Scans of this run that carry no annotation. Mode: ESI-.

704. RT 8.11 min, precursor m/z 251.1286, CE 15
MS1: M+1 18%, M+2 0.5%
[79.057]=40
[118.943]=43
[125.062]=43
[127.001]=35
[131.050]=45
[154.073]=95
[195.062]=51
[221.865]=33
[224.048]=38
[251.128]=100

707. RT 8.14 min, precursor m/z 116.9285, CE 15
[92.027]=9
[99.926]=100
[100.927]=5
[100.934]=6
[101.921]=7
[116.930]=14

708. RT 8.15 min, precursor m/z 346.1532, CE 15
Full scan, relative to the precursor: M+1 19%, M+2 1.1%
[79.958]=8
[81.953]=4
[106.981]=8
[108.977]=8
[124.006]=4
[126.003]=3
[193.159]=6
[194.162]=4
[269.046]=10
[346.152]=100

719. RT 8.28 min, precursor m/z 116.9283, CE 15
[86.928]=15
[97.057]=11
[99.926]=100
[100.923]=7
[116.928]=25

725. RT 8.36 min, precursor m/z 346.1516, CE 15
[79.957]=13
[81.952]=5
[106.981]=4
[124.007]=13
[153.068]=5
[177.127]=5
[191.144]=4
[269.045]=12
[275.131]=5
[346.151]=100

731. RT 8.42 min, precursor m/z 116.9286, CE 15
[56.373]=16
[89.139]=27
[98.763]=28
[99.924]=94
[101.925]=70
[116.929]=100

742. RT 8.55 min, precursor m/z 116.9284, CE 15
[70.041]=24
[72.058]=9
[99.925]=100
[100.000]=10
[100.115]=14
[100.929]=22
[101.016]=15
[101.925]=8
[102.091]=16
[116.930]=29

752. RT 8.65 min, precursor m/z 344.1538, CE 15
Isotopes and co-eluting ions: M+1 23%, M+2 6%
[79.958]=9
[106.979]=9
[116.928]=9
[124.008]=20
[181.051]=10
[233.117]=8
[285.148]=7
[297.243]=8
[314.243]=12
[344.155]=100

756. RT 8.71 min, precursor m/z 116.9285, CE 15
[99.926]=100
[116.930]=24

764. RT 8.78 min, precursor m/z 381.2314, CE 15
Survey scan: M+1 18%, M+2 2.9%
[133.040]=12
[144.065]=14
[161.063]=10
[225.854]=11
[226.012]=14
[266.222]=11
[271.210]=13
[309.153]=9
[312.176]=14
[381.233]=100

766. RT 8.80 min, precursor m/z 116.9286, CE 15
[64.069]=13
[64.956]=22
[69.020]=25
[72.102]=20
[99.925]=100
[99.968]=20
[100.132]=14
[101.923]=15
[111.012]=21
[116.929]=23

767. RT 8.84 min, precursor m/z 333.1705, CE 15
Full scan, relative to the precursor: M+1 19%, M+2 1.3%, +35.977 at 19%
[111.044]=23
[179.072]=36
[193.050]=58
[221.047]=24
[221.083]=39
[247.097]=39
[249.077]=76
[250.081]=23
[253.050]=100
[333.174]=75

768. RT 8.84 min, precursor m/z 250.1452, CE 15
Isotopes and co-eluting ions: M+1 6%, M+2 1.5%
[99.925]=23
[133.030]=40
[163.005]=27
[182.037]=97
[196.046]=21
[223.036]=19
[234.939]=75
[235.120]=41
[250.146]=100

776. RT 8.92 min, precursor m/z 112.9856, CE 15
[99.926]=100

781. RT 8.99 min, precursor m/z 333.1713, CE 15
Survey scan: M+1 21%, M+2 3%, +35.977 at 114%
[109.029]=14
[193.052]=37
[219.107]=14
[221.045]=13
[221.050]=14
[221.083]=27
[224.046]=14
[249.080]=42
[253.052]=100
[275.128]=14

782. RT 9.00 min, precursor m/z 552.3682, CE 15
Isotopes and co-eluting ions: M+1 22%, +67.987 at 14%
[128.035]=42
[218.008]=45
[284.034]=82
[299.053]=100
[318.830]=42
[376.015]=64
[397.220]=47
[418.885]=47
[450.213]=50
[483.276]=89

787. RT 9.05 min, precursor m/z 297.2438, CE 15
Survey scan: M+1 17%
[78.957]=58
[96.972]=41
[119.051]=33
[138.912]=61
[141.133]=29
[197.033]=20
[253.255]=20
[269.999]=33
[280.239]=39
[297.242]=100

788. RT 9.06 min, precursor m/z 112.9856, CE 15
[57.786]=59
[94.742]=59
[99.925]=100
[101.438]=47

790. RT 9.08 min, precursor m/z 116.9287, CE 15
[52.042]=18
[64.924]=28
[84.112]=16
[92.995]=18
[99.924]=100
[99.929]=21
[100.926]=23
[102.897]=18
[110.149]=24
[116.925]=22

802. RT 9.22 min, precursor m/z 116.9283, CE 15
[58.912]=33
[61.038]=23
[68.916]=37
[74.045]=21
[74.885]=48
[87.026]=42
[99.925]=100
[99.928]=65
[100.131]=44
[116.929]=37

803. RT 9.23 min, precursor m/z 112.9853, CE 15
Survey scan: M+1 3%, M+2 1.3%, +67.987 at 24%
[73.731]=80
[99.922]=100
[99.927]=60

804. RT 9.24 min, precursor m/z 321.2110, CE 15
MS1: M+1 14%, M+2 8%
[79.956]=7
[96.960]=34
[183.012]=11
[197.026]=14
[209.026]=8
[212.094]=8
[223.043]=5
[293.009]=5
[293.124]=4
[321.209]=100

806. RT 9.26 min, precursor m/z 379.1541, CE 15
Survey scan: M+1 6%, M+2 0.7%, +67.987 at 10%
[116.929]=12
[183.013]=30
[184.017]=6
[185.018]=5
[311.168]=100
[312.167]=5
[312.173]=12
[313.166]=8
[333.264]=4
[356.127]=4

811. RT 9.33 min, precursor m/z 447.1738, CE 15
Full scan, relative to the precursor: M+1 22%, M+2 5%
[116.929]=13
[183.013]=9
[185.022]=10
[190.088]=28
[223.103]=10
[265.214]=10
[295.232]=20
[311.168]=100
[312.171]=15
[359.271]=15

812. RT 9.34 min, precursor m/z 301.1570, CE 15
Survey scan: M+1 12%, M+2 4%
[78.960]=100
[80.021]=46
[96.970]=77
[116.930]=60
[122.060]=32
[156.987]=87
[173.051]=40
[187.038]=45
[256.108]=52
[301.161]=40

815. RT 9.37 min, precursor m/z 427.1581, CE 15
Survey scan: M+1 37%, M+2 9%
[116.929]=83
[125.058]=56
[149.097]=33
[160.903]=65
[161.908]=58
[166.989]=32
[187.924]=100
[209.154]=35
[381.173]=83
[402.658]=53

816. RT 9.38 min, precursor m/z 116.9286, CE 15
[71.094]=14
[83.930]=21
[99.926]=100
[100.928]=20
[101.925]=16
[116.929]=54

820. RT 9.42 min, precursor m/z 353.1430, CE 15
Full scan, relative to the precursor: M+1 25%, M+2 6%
[99.926]=24
[100.934]=13
[116.929]=100
[117.929]=20
[291.143]=14
[292.147]=5
[309.152]=27
[335.127]=5
[335.135]=8
[353.142]=89

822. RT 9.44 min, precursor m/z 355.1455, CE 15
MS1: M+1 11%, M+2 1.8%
[99.926]=76
[101.932]=36
[116.929]=100
[117.929]=75
[119.048]=18
[160.041]=19
[243.920]=26
[256.122]=21
[311.169]=26
[355.142]=69

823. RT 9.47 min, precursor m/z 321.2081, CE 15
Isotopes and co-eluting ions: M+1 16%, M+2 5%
[96.960]=53
[121.027]=42
[121.034]=15
[138.054]=11
[156.027]=10
[183.011]=24
[253.218]=23
[254.222]=23
[305.206]=20
[321.210]=100

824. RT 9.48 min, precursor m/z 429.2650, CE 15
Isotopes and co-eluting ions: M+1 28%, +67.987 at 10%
[117.930]=19
[144.905]=100
[159.893]=26
[160.900]=83
[161.910]=41
[162.917]=46
[187.924]=45
[220.021]=24
[337.714]=43
[413.183]=23

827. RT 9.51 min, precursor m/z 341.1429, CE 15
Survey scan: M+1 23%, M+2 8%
[83.932]=22
[99.926]=39
[116.927]=71
[138.913]=31
[174.107]=20
[188.036]=18
[206.898]=30
[257.113]=17
[324.129]=35
[341.143]=100

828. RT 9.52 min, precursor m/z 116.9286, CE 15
[99.925]=100
[116.929]=49

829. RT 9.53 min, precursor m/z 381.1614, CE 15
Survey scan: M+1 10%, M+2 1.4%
[112.985]=19
[116.930]=100
[117.929]=39
[183.014]=22
[239.075]=16
[312.170]=16
[313.166]=23
[318.161]=16
[362.152]=41
[381.164]=35

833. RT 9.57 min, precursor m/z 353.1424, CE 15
[99.925]=13
[100.933]=18
[116.929]=100
[225.223]=7
[279.179]=9
[309.154]=9
[312.169]=14
[320.211]=6
[337.219]=6
[353.142]=31

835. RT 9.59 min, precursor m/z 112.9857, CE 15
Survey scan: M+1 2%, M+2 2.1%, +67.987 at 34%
[97.928]=11
[97.935]=11
[99.926]=100
[100.796]=15

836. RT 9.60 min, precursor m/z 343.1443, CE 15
[79.958]=47
[100.935]=42
[116.928]=100
[138.912]=65
[163.042]=29
[206.899]=32
[207.068]=32
[214.099]=50
[252.048]=32
[298.159]=35

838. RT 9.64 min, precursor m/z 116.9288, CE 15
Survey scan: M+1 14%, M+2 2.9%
[70.979]=5
[76.963]=6
[94.013]=7
[99.037]=17
[99.926]=100
[100.924]=6
[105.121]=5
[107.110]=5
[107.876]=4
[116.929]=9

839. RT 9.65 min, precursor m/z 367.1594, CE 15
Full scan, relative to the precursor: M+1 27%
[86.953]=10
[99.927]=17
[116.929]=100
[117.928]=17
[122.034]=8
[205.160]=8
[279.151]=8
[311.169]=16
[323.173]=9
[367.159]=56

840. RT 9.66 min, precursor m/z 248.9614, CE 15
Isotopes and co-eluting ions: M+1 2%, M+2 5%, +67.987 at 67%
[136.051]=62
[142.039]=79
[151.004]=72
[166.064]=74
[173.170]=69
[176.963]=79
[182.075]=74
[191.953]=67
[193.000]=100
[233.118]=72

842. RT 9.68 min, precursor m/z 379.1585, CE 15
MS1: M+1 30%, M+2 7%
[99.927]=9
[100.933]=22
[116.929]=19
[183.012]=56
[241.243]=8
[311.170]=100
[312.162]=9
[312.174]=16
[323.041]=9
[333.210]=11

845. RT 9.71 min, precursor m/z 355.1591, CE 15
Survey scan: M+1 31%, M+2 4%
[99.926]=11
[100.933]=11
[116.929]=100
[117.930]=27
[293.158]=9
[310.158]=12
[311.169]=12
[312.166]=11
[313.255]=8
[355.160]=89

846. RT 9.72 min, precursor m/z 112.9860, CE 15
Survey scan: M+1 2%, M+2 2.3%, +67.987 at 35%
[66.945]=6
[80.600]=15
[97.931]=13
[99.925]=100

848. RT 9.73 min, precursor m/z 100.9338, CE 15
[83.930]=100
[100.934]=67

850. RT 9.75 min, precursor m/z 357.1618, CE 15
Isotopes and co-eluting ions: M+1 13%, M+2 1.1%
[99.926]=34
[100.926]=20
[100.933]=29
[116.929]=93
[117.929]=66
[118.927]=69
[226.228]=13
[294.162]=26
[312.170]=35
[357.161]=100

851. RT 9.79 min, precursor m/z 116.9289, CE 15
[50.959]=31
[68.979]=16
[79.956]=20
[83.930]=11
[92.090]=18
[99.926]=100
[100.926]=13
[101.931]=15
[116.928]=71

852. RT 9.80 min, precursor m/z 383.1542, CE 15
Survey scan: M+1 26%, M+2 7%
[84.940]=11
[85.939]=12
[99.927]=24
[100.925]=20
[100.934]=13
[116.929]=100
[117.928]=53
[118.927]=27
[338.188]=29
[339.184]=13

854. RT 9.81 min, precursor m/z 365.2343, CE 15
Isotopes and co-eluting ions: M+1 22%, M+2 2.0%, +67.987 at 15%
[103.946]=25
[112.932]=25
[115.919]=39
[116.928]=100
[162.976]=28
[195.067]=48
[195.174]=30
[233.159]=32
[249.152]=39
[365.237]=49

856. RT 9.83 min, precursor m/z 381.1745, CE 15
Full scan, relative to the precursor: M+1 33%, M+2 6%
[99.925]=14
[100.138]=7
[100.934]=30
[112.050]=5
[116.929]=88
[117.930]=11
[183.981]=6
[308.068]=6
[338.187]=5
[381.174]=100

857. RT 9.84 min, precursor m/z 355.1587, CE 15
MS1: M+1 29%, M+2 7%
[84.937]=6
[99.926]=16
[100.935]=10
[116.929]=87
[117.929]=6
[206.902]=5
[294.162]=7
[311.169]=31
[327.265]=7
[355.158]=100

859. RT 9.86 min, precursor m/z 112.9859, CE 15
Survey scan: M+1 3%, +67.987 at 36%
[97.932]=39
[99.923]=59
[99.927]=100

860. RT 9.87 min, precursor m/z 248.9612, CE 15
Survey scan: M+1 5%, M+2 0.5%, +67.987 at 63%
[110.024]=79
[121.940]=69
[177.129]=51
[191.075]=85
[195.050]=49
[204.960]=79
[206.937]=62
[207.067]=56
[217.089]=51
[223.074]=100

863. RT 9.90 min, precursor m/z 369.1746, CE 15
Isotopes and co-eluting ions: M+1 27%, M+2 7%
[100.934]=27
[116.928]=64
[117.927]=21
[133.862]=23
[163.113]=16
[194.989]=13
[283.230]=18
[311.165]=13
[325.186]=48
[369.174]=100

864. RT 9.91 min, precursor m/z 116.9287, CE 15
[99.927]=100
[100.928]=24
[101.924]=15
[116.929]=78

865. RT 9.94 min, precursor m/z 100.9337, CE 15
[63.493]=66
[72.574]=55
[75.071]=52
[91.950]=100
[100.936]=56

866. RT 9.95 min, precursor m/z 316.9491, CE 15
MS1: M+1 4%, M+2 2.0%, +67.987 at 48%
[70.030]=33
[116.925]=27
[138.910]=24
[144.029]=28
[151.107]=29
[153.016]=33
[166.942]=41
[171.070]=34
[264.069]=33
[270.252]=100

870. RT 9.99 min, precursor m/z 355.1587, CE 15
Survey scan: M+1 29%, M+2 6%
[99.926]=17
[100.935]=14
[101.935]=14
[104.997]=8
[116.928]=100
[117.929]=10
[118.929]=7
[269.216]=8
[311.169]=18
[355.158]=53

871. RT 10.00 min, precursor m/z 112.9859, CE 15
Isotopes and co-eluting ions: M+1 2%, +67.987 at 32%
[92.717]=11
[97.929]=19
[99.867]=9
[99.926]=100

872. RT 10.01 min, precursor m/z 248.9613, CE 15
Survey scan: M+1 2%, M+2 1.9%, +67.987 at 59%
[102.947]=34
[125.926]=71
[155.054]=34
[165.057]=86
[167.032]=64
[181.976]=100
[191.952]=39
[203.953]=77
[224.052]=39
[233.005]=68

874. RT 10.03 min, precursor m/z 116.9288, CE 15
[51.012]=12
[55.030]=38
[56.047]=12
[60.899]=25
[61.935]=14
[64.906]=10
[65.971]=9
[74.937]=9
[95.984]=34
[99.926]=100

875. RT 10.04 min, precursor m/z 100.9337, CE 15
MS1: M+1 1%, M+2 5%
[83.930]=100
[100.932]=79

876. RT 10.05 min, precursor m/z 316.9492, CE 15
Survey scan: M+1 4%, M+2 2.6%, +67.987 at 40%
[87.107]=42
[111.020]=28
[117.147]=34
[144.927]=100
[158.028]=38
[181.012]=30
[182.867]=47
[237.116]=64
[246.036]=52
[276.198]=47

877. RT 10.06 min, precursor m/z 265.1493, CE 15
[96.960]=65
[99.926]=40
[116.928]=43
[139.027]=33
[147.018]=25
[153.019]=27
[166.957]=55
[170.071]=35
[192.963]=25
[265.149]=100

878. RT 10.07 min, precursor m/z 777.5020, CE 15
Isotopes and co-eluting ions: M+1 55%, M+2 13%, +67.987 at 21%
[127.017]=59
[195.043]=42
[242.966]=37
[260.984]=30
[272.930]=31
[522.778]=33
[567.209]=46
[686.808]=41
[710.487]=48
[777.498]=100

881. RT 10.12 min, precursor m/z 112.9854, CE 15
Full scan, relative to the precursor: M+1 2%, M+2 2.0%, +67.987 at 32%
[72.267]=11
[99.921]=20
[99.926]=100

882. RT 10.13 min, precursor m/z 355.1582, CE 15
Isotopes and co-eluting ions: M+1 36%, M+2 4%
[99.925]=17
[100.933]=10
[116.929]=81
[117.930]=21
[142.923]=7
[200.954]=6
[227.932]=11
[307.142]=9
[311.167]=14
[355.160]=100

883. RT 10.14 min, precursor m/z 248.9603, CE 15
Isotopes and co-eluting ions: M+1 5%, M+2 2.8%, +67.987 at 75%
[106.848]=29
[106.869]=72
[106.886]=49
[106.912]=100
[110.031]=28
[125.059]=29
[163.004]=28
[181.010]=57
[192.040]=28
[209.062]=41

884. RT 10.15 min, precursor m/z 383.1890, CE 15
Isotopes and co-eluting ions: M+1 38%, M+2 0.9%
[84.939]=3
[99.926]=13
[100.934]=8
[116.928]=61
[117.929]=6
[321.189]=7
[339.200]=16
[340.200]=4
[365.178]=4
[383.189]=100

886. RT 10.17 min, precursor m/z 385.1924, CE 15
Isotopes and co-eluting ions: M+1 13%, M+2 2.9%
[99.926]=77
[100.926]=31
[101.933]=27
[116.928]=87
[117.930]=76
[118.927]=26
[118.931]=33
[322.194]=25
[340.202]=55
[385.190]=100

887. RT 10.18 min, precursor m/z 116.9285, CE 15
[60.051]=48
[99.926]=100
[100.926]=12
[102.059]=11
[105.037]=11
[116.928]=96

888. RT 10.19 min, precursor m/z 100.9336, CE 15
[84.942]=48
[100.933]=100

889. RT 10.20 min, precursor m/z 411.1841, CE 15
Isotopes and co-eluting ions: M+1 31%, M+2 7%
[116.926]=62
[139.002]=97
[151.003]=67
[156.008]=67
[208.988]=56
[239.077]=100
[284.961]=93
[324.213]=54
[344.151]=49
[367.187]=49

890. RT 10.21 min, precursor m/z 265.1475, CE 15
[93.035]=43
[96.960]=88
[122.002]=21
[130.031]=23
[134.007]=29
[169.040]=23
[184.028]=24
[239.035]=31
[252.041]=52
[265.148]=100

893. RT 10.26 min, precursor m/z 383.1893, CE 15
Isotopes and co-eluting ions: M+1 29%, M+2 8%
[84.938]=16
[100.933]=10
[114.934]=11
[116.928]=71
[117.928]=15
[147.117]=13
[253.254]=13
[311.167]=10
[370.862]=12
[383.187]=100

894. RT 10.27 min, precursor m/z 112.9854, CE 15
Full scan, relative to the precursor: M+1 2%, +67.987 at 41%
[77.984]=17
[91.574]=23
[95.562]=20
[99.926]=100

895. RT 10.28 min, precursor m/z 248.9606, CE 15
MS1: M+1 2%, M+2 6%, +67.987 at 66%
[100.086]=100
[112.985]=67
[136.017]=63
[155.024]=72
[161.016]=63
[164.050]=57
[175.891]=41
[182.082]=65
[197.997]=50
[208.053]=43

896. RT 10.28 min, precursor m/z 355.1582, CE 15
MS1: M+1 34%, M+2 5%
[99.925]=32
[116.929]=100
[152.930]=12
[186.065]=13
[186.928]=20
[225.222]=18
[249.110]=22
[286.976]=14
[311.169]=42
[355.158]=27

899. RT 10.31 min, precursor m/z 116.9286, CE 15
[99.925]=34
[99.928]=100
[100.862]=36
[100.925]=47
[101.926]=52
[105.071]=20
[116.929]=85

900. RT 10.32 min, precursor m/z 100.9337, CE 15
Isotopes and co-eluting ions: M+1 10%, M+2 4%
[81.981]=46
[83.932]=37
[98.956]=100
[100.933]=72

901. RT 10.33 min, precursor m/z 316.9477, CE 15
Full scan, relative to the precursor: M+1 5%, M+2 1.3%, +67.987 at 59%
[112.988]=100
[116.928]=19
[119.051]=20
[131.038]=36
[140.005]=27
[162.020]=44
[205.088]=38
[251.129]=54

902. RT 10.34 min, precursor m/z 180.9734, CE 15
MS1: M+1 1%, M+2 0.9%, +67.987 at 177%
[155.061]=100

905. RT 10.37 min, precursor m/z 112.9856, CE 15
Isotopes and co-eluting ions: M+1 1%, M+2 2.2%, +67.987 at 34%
[99.927]=100

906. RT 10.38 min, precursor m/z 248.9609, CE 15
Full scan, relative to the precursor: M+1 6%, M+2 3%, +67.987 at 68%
[112.985]=54
[121.027]=41
[123.837]=37
[124.914]=41
[179.041]=56
[181.052]=90
[189.954]=39
[205.168]=100
[219.066]=100
[234.114]=39

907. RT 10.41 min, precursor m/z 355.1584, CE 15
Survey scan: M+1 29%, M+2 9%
[99.925]=24
[100.926]=64
[100.932]=28
[116.929]=85
[138.911]=21
[139.003]=23
[173.992]=31
[182.061]=22
[225.226]=33
[355.159]=100

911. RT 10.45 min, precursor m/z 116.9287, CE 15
[99.926]=100
[100.927]=73
[104.167]=18
[116.932]=22

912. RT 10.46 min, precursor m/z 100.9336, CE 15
[99.925]=84
[100.926]=45
[100.933]=100
[100.984]=13

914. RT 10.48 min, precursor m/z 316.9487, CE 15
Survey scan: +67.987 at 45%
[112.986]=100
[115.922]=47
[144.024]=67
[151.003]=51
[157.984]=45
[218.032]=45
[222.072]=57
[233.118]=49
[257.960]=77
[259.076]=55

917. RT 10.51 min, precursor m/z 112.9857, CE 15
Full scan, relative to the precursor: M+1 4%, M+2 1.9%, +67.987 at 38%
[99.927]=100

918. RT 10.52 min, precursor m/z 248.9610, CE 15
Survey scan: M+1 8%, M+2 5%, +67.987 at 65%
[95.013]=54
[98.954]=65
[123.008]=30
[163.010]=100
[171.063]=28
[203.950]=30
[223.040]=26
[232.065]=33

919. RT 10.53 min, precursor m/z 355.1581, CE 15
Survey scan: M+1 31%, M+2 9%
[99.927]=19
[116.928]=100
[117.927]=42
[138.996]=14
[183.015]=18
[282.090]=18
[294.165]=23
[311.168]=27
[312.172]=14
[355.160]=20

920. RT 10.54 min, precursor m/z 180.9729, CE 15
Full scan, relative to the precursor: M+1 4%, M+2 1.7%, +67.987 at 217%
[79.957]=100
[134.055]=78

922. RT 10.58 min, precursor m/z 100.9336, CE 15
[53.073]=58
[55.065]=24
[56.989]=67
[65.891]=27
[73.876]=33
[83.933]=37
[86.088]=47
[91.055]=33
[96.057]=56
[100.935]=100

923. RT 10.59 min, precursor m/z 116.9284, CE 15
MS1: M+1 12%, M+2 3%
[75.664]=16
[99.926]=100
[116.931]=14

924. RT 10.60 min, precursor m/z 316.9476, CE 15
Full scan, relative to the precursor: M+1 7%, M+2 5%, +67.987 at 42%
[95.010]=25
[112.986]=100
[116.931]=71
[125.097]=78
[135.057]=37
[151.000]=39
[195.912]=42
[235.043]=39
[272.066]=29
[304.024]=31

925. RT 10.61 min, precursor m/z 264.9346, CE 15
[92.026]=80
[99.926]=39
[143.150]=33
[151.070]=37
[166.956]=100
[196.099]=51
[199.853]=49
[200.852]=65
[211.097]=39
[238.086]=39

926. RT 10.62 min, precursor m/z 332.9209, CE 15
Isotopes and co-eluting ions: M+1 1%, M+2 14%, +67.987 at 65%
[99.928]=26
[100.933]=35
[109.030]=30
[224.044]=22
[253.045]=24
[253.052]=77
[254.056]=100
[265.046]=29
[279.107]=29
[288.003]=24

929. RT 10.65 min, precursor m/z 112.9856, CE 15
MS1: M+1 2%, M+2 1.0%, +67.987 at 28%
[99.925]=100
[109.379]=61

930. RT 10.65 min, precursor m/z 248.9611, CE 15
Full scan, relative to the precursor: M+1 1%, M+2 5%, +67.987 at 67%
[100.934]=56
[114.934]=43
[119.964]=46
[148.038]=56
[148.988]=41
[152.811]=87
[184.100]=41
[223.036]=67
[233.047]=51
[234.963]=100

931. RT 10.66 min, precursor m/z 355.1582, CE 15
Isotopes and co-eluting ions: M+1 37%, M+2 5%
[116.929]=61
[117.928]=70
[204.068]=14
[225.224]=14
[255.230]=14
[285.034]=18
[293.160]=46
[311.169]=51
[352.791]=21
[355.158]=100

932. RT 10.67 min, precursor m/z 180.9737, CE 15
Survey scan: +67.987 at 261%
[116.397]=59
[124.020]=57
[141.000]=76
[152.956]=100

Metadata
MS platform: Waters SYNAPT G2-S
